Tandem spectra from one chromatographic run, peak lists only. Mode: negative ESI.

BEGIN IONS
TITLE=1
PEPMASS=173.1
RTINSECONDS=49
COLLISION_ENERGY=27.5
173.1 238
156.0 26
155.0 70
131.0 999
129.1 26
END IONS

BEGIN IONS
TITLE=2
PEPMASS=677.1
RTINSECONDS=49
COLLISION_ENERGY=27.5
503.1 999
484.9 64
442.9 72
425.1 262
383.2 34
340.9 397
323.1 28
280.8 70
221.0 56
END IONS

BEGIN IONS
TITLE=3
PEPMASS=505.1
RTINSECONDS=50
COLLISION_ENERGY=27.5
486.0 194
456.1 20
443.9 61
426.9 23
425.9 351
425.1 191
384.0 33
343.0 70
342.0 999
341.3 809
340.5 82
325.1 99
324.1 388
323.2 213
281.9 68
280.9 100
262.7 21
251.4 47
250.5 42
222.1 88
221.1 160
179.9 214
178.9 415
162.0 52
161.1 104
END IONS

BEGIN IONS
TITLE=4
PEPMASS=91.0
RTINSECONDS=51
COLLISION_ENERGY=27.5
90.9 999
88.9 32
71.0 85
59.0 54
END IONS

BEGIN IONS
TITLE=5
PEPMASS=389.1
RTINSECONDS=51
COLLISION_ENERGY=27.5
372.0 999
328.0 153
285.0 355
165.0 478
122.1 20
END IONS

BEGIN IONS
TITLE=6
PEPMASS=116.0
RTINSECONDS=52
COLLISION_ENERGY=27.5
116.1 999
END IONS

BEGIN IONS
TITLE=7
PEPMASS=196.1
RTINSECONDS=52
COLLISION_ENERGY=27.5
178.1 143
165.0 131
155.1 31
154.0 999
152.1 45
134.0 302
129.0 40
110.1 55
59.0 22
END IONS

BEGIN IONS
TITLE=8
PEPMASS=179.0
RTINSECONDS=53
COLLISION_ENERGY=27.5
178.9 999
161.0 22
151.0 47
150.0 10
142.9 14
137.1 21
135.9 324
135.1 16
END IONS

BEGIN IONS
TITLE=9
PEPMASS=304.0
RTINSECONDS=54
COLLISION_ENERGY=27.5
260.1 36
225.1 104
224.0 999
222.1 56
210.1 23
206.1 89
193.0 42
180.0 30
178.1 31
176.1 29
149.0 40
110.0 582
END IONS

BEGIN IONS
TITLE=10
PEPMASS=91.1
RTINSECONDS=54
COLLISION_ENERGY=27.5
91.0 999
88.9 60
71.0 89
59.0 78
END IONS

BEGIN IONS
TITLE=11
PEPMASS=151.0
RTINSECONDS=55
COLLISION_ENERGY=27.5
150.9 999
108.0 32
END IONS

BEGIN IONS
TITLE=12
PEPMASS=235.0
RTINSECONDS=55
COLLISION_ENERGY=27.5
235.0 260
220.1 45
207.0 41
190.8 50
189.9 51
172.1 20
171.1 359
153.0 162
127.1 187
125.0 52
124.0 999
107.0 770
80.8 91
END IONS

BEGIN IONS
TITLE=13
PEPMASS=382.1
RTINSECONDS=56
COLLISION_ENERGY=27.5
364.1 50
266.1 139
251.0 32
250.0 296
231.9 28
207.1 62
206.0 999
134.0 140
115.0 44
END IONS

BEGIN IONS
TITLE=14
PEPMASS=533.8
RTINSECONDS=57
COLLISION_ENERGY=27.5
382.1 999
END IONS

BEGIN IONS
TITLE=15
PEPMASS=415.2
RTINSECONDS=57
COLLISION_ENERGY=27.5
354.9 26
341.1 42
323.1 51
280.7 32
262.9 44
262.0 34
253.1 545
235.9 21
235.0 135
221.0 117
185.0 33
180.1 23
179.0 999
160.9 234
148.9 72
142.9 199
130.9 69
124.9 38
118.9 44
END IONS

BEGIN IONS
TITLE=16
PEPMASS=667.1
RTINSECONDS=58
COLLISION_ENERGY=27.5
647.8 33
647.1 21
607.0 29
605.9 380
605.0 205
588.1 236
587.4 127
546.4 171
545.3 75
505.1 91
504.0 999
503.0 820
444.0 44
442.8 85
425.9 199
424.8 233
384.2 44
383.1 34
343.0 33
342.0 531
340.9 721
324.2 105
323.1 170
280.9 25
222.1 24
221.0 52
END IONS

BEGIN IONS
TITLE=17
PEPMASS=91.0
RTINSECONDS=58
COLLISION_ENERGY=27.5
90.9 999
89.0 41
70.9 78
59.0 68
END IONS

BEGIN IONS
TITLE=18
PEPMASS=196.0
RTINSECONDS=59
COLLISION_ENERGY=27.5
179.0 999
176.9 36
151.9 598
135.0 395
134.0 100
78.9 79
72.0 28
END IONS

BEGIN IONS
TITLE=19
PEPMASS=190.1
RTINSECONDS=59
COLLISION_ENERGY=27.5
146.0 999
89.0 74
END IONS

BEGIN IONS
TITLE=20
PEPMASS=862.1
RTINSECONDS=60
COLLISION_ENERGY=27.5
763.2 184
741.1 23
687.0 21
665.0 999
647.1 96
604.8 120
587.1 153
545.3 77
503.0 222
442.9 50
425.0 71
383.0 82
341.1 117
323.2 36
END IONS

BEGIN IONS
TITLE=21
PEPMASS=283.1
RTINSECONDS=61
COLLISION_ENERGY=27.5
152.0 44
150.9 999
END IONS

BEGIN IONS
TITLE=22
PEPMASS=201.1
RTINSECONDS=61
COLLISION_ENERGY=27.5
156.0 999
END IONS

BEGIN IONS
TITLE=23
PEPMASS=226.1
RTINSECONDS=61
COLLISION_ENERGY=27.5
209.0 89
208.0 999
183.1 21
182.0 306
165.0 198
163.8 113
154.0 277
147.1 26
146.0 408
128.1 63
110.1 69
89.0 68
END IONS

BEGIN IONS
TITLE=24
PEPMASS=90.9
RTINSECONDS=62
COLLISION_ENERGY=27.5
90.9 999
88.8 36
71.0 92
59.0 65
END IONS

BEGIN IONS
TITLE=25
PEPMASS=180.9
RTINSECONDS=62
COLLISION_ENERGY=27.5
181.0 999
138.9 23
137.9 634
137.2 51
122.0 44
END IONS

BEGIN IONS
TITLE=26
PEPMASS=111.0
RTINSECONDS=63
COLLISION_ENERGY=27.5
110.9 999
END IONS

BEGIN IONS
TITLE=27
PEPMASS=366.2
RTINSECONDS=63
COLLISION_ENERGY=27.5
348.2 57
347.6 22
323.2 155
322.1 999
251.1 43
250.1 376
207.1 28
206.0 213
181.9 22
181.0 33
134.1 49
114.9 69
END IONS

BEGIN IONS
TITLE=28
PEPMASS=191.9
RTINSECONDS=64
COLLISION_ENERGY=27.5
148.0 999
END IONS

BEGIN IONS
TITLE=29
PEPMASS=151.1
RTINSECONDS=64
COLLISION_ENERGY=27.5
151.0 999
100.0 116
50.1 96
END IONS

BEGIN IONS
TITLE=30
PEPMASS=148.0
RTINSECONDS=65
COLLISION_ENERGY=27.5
148.0 999
130.1 16
129.0 8
121.0 6
120.0 42
119.0 43
106.0 5
104.0 8
100.1 11
END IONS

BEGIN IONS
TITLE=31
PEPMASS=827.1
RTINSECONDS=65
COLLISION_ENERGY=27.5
809.1 27
767.0 97
749.2 287
707.2 229
665.0 749
604.9 159
587.0 428
545.2 197
502.9 324
442.9 45
341.0 21
323.1 999
END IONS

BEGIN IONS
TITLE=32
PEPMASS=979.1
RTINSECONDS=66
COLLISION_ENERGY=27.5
829.1 25
828.2 22
827.1 999
766.9 56
749.1 45
707.2 55
665.0 207
604.8 27
586.9 36
502.9 39
323.2 98
END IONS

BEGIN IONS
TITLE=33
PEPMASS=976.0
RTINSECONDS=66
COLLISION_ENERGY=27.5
827.1 999
766.9 59
749.1 86
707.3 28
665.0 117
503.0 50
323.1 61
END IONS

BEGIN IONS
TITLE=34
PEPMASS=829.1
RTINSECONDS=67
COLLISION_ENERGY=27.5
809.2 24
767.9 61
767.0 120
750.1 63
749.2 139
708.2 26
707.2 103
666.1 345
665.1 999
606.0 98
604.9 244
588.1 86
587.0 197
546.3 48
545.3 176
504.0 146
503.0 562
424.8 52
341.9 43
341.0 211
324.2 23
323.1 202
END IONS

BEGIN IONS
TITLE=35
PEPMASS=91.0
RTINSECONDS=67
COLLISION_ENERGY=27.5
90.9 999
89.0 51
71.0 91
58.9 67
END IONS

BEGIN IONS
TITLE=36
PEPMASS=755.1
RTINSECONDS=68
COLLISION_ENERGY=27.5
620.1 23
488.1 40
426.0 61
409.1 53
408.0 999
273.0 62
END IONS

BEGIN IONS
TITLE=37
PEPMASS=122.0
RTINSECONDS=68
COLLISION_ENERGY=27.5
122.0 999
78.1 68
END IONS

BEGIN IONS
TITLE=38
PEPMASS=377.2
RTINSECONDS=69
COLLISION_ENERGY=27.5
347.1 105
346.0 999
211.1 20
134.0 59
END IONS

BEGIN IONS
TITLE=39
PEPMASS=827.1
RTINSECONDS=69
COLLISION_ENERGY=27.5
767.0 199
749.1 355
707.3 123
665.1 999
604.9 49
587.1 135
545.3 34
503.0 576
485.2 73
443.0 97
383.2 68
341.0 110
END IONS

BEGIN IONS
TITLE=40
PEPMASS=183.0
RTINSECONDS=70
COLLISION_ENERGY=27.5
164.9 999
END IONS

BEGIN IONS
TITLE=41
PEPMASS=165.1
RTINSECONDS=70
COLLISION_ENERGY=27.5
164.9 999
149.0 45
138.1 76
136.9 809
121.0 46
END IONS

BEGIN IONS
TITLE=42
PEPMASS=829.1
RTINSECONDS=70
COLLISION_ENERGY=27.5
810.1 30
809.3 85
767.9 89
766.9 138
750.1 151
749.0 276
708.3 50
707.3 122
666.0 375
665.0 999
605.9 39
604.9 137
588.0 108
587.1 267
586.5 26
546.4 44
545.1 141
503.9 138
503.0 448
485.3 27
442.9 80
383.2 23
341.0 87
324.1 83
323.1 468
END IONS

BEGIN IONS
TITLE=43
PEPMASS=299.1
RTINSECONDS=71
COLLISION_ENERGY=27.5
168.0 37
166.9 999
END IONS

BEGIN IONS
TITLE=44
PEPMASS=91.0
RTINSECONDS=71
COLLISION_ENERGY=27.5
90.9 999
89.0 47
70.9 85
59.0 82
END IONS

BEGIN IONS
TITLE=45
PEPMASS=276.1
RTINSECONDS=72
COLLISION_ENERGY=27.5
258.2 81
257.4 71
232.3 25
216.1 122
186.0 909
185.4 210
161.0 999
156.0 58
143.0 50
114.0 317
101.0 422
END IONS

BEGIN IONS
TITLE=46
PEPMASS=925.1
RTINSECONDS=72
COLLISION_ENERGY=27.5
908.3 186
907.2 443
865.2 38
851.3 48
827.3 128
766.8 82
750.4 85
749.2 588
708.2 163
707.3 999
666.0 124
665.1 821
605.1 57
604.5 34
588.0 72
586.9 304
546.4 81
545.2 578
504.0 139
503.0 919
485.0 145
443.0 155
442.3 71
383.2 180
341.8 35
340.7 379
323.0 42
280.8 48
END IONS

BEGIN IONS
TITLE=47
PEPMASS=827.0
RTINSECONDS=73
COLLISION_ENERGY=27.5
767.1 203
749.2 276
748.5 41
707.2 117
665.1 999
604.9 68
587.0 152
545.2 60
503.0 607
485.2 47
442.9 105
383.1 57
341.1 130
END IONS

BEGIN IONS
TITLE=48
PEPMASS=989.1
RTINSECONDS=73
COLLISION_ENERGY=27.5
929.2 80
928.6 25
911.2 108
869.2 134
827.0 999
767.2 76
766.6 45
749.2 124
748.6 45
707.3 155
664.9 389
604.8 36
587.1 110
545.2 74
503.0 96
502.4 20
323.0 235
END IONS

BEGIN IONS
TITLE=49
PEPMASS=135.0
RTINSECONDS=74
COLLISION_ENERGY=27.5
135.0 999
92.0 32
91.0 12
END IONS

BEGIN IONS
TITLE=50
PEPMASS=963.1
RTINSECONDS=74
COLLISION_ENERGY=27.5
827.0 999
767.1 154
749.4 44
707.4 22
665.1 169
502.9 86
END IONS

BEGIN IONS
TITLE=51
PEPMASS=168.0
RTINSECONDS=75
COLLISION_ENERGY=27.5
147.9 828
124.0 999
END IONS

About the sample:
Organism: Rattus norvegicus
Mass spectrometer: Thermo Q Exactive Orbitrap
Sample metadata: method: negative mode, reversed phase C18-PFP; material: brain tissue; chromatography: Reversed phase; ACE Excel 2 C18-PFP (100 x 2.1mm, 2um)
Project: Cocaine administration and withdrawal
Repository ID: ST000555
